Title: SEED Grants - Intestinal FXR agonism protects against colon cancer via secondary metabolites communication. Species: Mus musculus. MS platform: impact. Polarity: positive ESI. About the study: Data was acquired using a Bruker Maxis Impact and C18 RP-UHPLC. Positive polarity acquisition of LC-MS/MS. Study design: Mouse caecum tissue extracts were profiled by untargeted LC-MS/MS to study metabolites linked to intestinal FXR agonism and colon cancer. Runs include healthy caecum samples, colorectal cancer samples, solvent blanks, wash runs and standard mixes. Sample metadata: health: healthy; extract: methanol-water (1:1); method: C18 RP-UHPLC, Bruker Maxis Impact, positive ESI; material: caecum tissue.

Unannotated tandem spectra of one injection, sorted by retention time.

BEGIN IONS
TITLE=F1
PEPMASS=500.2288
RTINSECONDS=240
196.112 13
197.118 100
198.122 13
END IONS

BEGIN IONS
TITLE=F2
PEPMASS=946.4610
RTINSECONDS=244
84.083 4
136.074 5
183.104 16
184.107 5
197.119 21
215.105 8
215.139 100
216.139 10
245.131 5
284.161 5
298.134 6
314.208 11
316.153 7
373.189 15
472.254 5
594.231 4
644.311 11
645.305 5
686.390 4
743.365 14
934.404 13
935.401 6
END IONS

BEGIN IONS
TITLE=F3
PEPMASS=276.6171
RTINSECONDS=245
119.072 10
182.097 22
183.101 100
184.105 17
196.114 5
197.119 34
198.124 13
272.140 4
END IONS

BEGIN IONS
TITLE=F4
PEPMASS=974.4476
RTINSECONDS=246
110.071 17
130.064 22
132.085 13
159.092 100
160.093 13
183.108 10
197.116 13
230.082 12
230.119 17
244.092 11
245.091 10
253.102 12
258.159 14
263.059 14
314.175 11
439.172 13
554.205 10
618.229 13
765.363 11
912.443 10
968.445 13
974.449 63
END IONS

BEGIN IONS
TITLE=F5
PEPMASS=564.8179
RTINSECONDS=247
86.095 19
116.071 56
136.075 28
183.100 20
195.075 18
195.101 28
196.108 36
197.117 19
199.105 17
211.136 50
212.106 32
213.113 17
215.139 19
277.074 52
278.113 18
294.181 37
295.141 100
312.193 19
390.207 17
408.223 46
409.214 22
426.237 20
END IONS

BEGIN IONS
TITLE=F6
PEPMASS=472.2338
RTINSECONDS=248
182.096 12
183.103 100
184.106 17
END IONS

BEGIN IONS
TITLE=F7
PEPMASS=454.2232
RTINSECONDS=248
182.096 12
183.102 100
184.106 13
END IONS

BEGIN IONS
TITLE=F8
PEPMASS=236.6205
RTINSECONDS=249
165.069 7
166.076 29
167.080 10
181.087 11
182.095 20
183.103 100
184.107 21
199.073 18
200.077 4
END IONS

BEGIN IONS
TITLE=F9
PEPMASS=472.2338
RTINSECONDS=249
182.096 14
183.102 100
184.106 12
END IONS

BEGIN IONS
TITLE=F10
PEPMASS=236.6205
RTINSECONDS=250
91.055 5
116.060 4
146.059 6
156.082 5
159.066 4
165.070 10
166.076 50
167.080 5
168.078 10
181.089 7
182.093 13
183.102 100
184.106 20
198.069 9
199.073 32
END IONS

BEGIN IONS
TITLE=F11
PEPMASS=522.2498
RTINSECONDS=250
232.111 2
233.118 19
234.126 35
235.130 6
266.116 5
520.271 1
522.249 100
END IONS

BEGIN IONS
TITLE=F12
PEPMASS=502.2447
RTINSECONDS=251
196.111 11
197.118 100
198.122 11
END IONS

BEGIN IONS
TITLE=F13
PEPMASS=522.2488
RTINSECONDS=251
130.087 2
147.113 2
183.101 6
197.116 5
198.124 2
211.133 2
212.138 3
213.162 2
217.080 2
232.111 2
233.119 19
234.126 42
235.133 11
236.140 2
266.117 6
341.252 4
351.183 2
504.334 2
522.249 100
END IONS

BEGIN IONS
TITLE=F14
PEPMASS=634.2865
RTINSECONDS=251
183.102 34
184.106 5
207.102 10
225.113 23
249.113 5
309.136 4
344.149 11
345.155 100
346.159 16
END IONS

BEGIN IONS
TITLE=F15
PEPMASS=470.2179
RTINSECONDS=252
182.096 13
183.102 100
184.106 12
END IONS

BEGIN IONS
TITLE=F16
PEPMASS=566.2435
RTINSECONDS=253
210.128 10
211.134 100
212.137 16
END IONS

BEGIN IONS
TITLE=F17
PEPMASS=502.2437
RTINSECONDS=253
183.104 11
196.112 14
197.118 100
198.122 12
225.114 4
307.146 4
END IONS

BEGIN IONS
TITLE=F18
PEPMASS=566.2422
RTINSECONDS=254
197.118 4
210.127 12
211.134 100
212.137 15
277.075 4
END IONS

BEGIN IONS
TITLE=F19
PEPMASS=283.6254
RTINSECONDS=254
106.069 4
110.073 4
111.084 4
119.073 5
136.085 5
161.089 5
170.095 4
181.082 5
182.099 6
183.101 22
184.107 4
195.105 6
196.111 22
197.117 100
198.120 20
211.134 20
212.143 7
END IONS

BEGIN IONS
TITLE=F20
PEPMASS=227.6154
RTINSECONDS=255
92.057 4
116.053 5
144.045 9
145.049 6
146.060 4
153.066 5
165.068 9
166.075 28
167.081 10
168.080 5
172.039 5
181.085 5
182.097 12
183.103 100
184.105 18
199.073 12
END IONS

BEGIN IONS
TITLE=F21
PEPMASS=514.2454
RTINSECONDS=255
183.102 9
197.118 22
210.128 14
211.100 8
211.133 100
212.138 19
514.252 6
END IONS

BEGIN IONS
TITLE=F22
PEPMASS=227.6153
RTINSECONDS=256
92.054 5
116.049 8
144.043 7
165.068 6
166.075 28
167.077 11
168.081 5
172.039 9
181.088 13
182.097 18
183.102 100
184.107 23
199.073 10
END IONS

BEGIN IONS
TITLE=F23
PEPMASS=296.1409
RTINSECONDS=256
120.081 11
182.094 14
183.102 28
184.106 6
196.112 13
197.118 100
198.122 16
230.154 15
END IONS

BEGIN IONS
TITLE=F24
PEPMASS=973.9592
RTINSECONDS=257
86.097 26
217.137 90
230.079 38
235.119 47
245.131 87
245.185 100
345.104 62
376.225 38
458.187 48
559.234 37
713.296 29
720.802 25
729.306 86
729.807 70
730.315 33
785.851 72
786.347 55
851.368 44
851.870 28
899.379 55
907.910 35
908.405 30
END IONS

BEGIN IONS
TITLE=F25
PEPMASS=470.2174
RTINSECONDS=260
182.096 12
183.102 100
184.106 12
END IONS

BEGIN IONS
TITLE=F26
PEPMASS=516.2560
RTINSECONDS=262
183.103 5
196.113 6
197.117 19
210.090 6
210.127 13
211.098 57
211.133 100
212.101 6
212.137 16
516.258 9
END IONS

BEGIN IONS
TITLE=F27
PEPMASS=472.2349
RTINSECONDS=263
182.096 11
183.103 100
184.106 25
END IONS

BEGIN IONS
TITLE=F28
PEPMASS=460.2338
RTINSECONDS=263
182.096 4
183.102 19
196.111 14
197.118 100
198.121 16
211.098 17
211.131 4
END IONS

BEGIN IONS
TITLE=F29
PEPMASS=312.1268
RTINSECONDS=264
120.081 6
182.095 9
183.103 9
196.112 15
197.118 100
198.122 19
230.153 9
278.066 5
END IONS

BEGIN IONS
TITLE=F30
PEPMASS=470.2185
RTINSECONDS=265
182.096 13
183.102 100
184.106 14
END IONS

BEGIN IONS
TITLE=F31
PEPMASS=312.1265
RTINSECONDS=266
120.078 7
155.083 5
182.097 11
183.102 9
196.112 22
197.118 100
198.121 15
230.152 5
END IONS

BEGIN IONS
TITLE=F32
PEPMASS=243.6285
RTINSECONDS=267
166.075 5
181.087 6
182.096 19
183.102 100
184.106 15
196.113 6
197.118 44
198.122 9
END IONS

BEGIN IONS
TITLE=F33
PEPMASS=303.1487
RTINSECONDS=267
119.074 4
196.111 16
197.118 100
198.123 13
210.124 8
211.133 48
212.139 18
230.154 6
END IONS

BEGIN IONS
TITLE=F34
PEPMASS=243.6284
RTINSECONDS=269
163.060 7
166.076 4
181.087 5
182.096 25
183.102 100
184.106 10
197.118 27
198.120 8
END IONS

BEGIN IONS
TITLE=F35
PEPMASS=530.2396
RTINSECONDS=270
182.097 5
183.103 27
184.089 8
224.106 12
225.113 100
226.117 18
END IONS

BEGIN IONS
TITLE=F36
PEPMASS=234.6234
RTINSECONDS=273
91.047 8
92.053 6
99.062 6
116.049 8
144.044 7
146.067 4
155.083 7
166.078 6
172.041 13
180.077 6
181.090 10
182.096 20
183.103 100
184.107 13
196.111 10
197.118 63
198.121 18
200.107 10
END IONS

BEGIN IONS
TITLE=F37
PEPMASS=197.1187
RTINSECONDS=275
153.070 9
154.078 12
155.084 70
156.088 11
166.078 13
167.085 3
168.092 3
180.081 7
181.087 29
182.094 53
183.099 17
195.104 10
197.118 100
END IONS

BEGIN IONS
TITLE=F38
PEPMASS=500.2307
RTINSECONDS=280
183.103 10
184.087 6
210.092 11
211.098 100
212.101 12
END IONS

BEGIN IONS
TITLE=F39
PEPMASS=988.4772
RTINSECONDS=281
210.091 16
211.098 100
212.103 11
373.277 5
500.232 23
501.235 7
502.250 6
END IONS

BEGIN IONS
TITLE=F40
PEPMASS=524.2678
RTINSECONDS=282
220.112 9
234.129 22
235.135 100
236.142 38
331.082 5
506.261 7
522.253 7
524.268 77
END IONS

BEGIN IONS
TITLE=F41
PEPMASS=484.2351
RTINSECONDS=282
196.113 15
197.119 100
198.122 13
END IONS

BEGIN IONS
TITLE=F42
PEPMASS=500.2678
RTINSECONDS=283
196.113 7
197.119 45
198.123 8
210.129 15
211.135 100
212.138 22
500.267 30
END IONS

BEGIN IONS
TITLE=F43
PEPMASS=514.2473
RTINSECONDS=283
183.104 29
184.088 7
224.108 9
225.114 100
226.118 15
END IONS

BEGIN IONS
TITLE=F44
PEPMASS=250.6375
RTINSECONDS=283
182.097 5
196.113 17
197.119 100
198.123 12
211.135 6
END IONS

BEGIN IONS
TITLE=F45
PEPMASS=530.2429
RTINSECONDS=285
183.103 30
184.088 8
224.108 13
225.115 100
226.119 15
241.110 8
END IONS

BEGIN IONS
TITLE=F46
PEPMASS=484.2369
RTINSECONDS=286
196.113 11
197.119 100
198.123 10
END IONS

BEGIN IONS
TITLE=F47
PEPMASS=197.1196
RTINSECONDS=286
153.070 7
154.078 17
155.085 68
156.089 6
166.077 11
167.083 7
168.093 7
180.082 4
181.088 30
182.096 59
183.100 12
195.104 10
197.120 100
END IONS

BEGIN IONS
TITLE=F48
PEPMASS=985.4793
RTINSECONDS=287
182.083 6
183.105 15
196.115 9
197.119 100
198.120 18
210.092 10
211.100 87
211.140 12
212.103 9
225.117 8
473.248 5
482.221 8
483.224 6
484.227 6
488.302 6
500.228 21
501.240 6
502.246 5
508.231 5
534.220 5
536.341 5
537.347 7
END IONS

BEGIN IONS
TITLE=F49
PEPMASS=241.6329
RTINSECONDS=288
84.037 5
91.050 10
98.055 9
99.063 5
135.084 5
144.044 12
146.063 5
154.073 6
158.097 5
166.077 7
169.080 5
171.070 5
172.042 5
180.085 5
181.093 8
182.098 24
183.103 53
185.043 6
196.113 20
197.120 100
198.122 12
214.092 4
END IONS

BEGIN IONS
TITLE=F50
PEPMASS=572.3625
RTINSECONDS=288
136.076 55
137.081 6
147.113 6
159.120 6
165.056 49
166.058 7
173.134 6
182.082 100
183.103 10
197.118 8
199.149 6
211.099 18
211.145 5
225.116 11
319.242 11
337.255 18
338.257 7
355.268 22
359.077 6
518.333 7
536.341 10
537.349 6
END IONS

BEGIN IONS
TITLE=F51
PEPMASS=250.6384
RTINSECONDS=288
98.056 29
106.071 16
166.078 5
172.041 8
196.113 16
197.120 100
198.123 16
211.135 27
212.140 6
214.122 5
END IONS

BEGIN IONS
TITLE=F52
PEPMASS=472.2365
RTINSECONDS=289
182.098 10
183.104 100
184.107 13
END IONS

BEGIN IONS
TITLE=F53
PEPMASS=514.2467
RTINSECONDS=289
183.104 20
184.088 6
224.109 10
225.115 100
226.118 14
END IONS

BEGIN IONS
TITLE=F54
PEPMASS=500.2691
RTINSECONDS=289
196.113 6
197.120 21
210.129 13
211.136 100
212.139 17
500.268 9
END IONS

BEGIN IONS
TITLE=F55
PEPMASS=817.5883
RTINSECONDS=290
159.117 5
337.256 12
353.250 4
355.266 100
356.269 25
373.277 49
374.280 12
END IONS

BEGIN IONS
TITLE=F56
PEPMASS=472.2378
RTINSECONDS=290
182.098 14
183.104 100
184.108 12
END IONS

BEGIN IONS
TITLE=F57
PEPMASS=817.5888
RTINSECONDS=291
159.118 6
337.255 19
338.258 5
355.266 100
356.269 27
373.276 51
374.281 13
391.288 4
END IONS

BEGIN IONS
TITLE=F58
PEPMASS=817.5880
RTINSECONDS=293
159.118 4
337.256 16
353.251 8
355.266 100
356.269 25
373.277 64
374.280 17
END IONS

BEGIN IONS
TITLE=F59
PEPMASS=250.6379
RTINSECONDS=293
162.054 6
196.111 7
197.120 100
198.124 11
211.137 12
END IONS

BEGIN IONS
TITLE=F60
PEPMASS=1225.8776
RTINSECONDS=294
337.254 7
355.267 63
356.268 15
373.277 100
374.280 26
375.282 4
391.287 13
END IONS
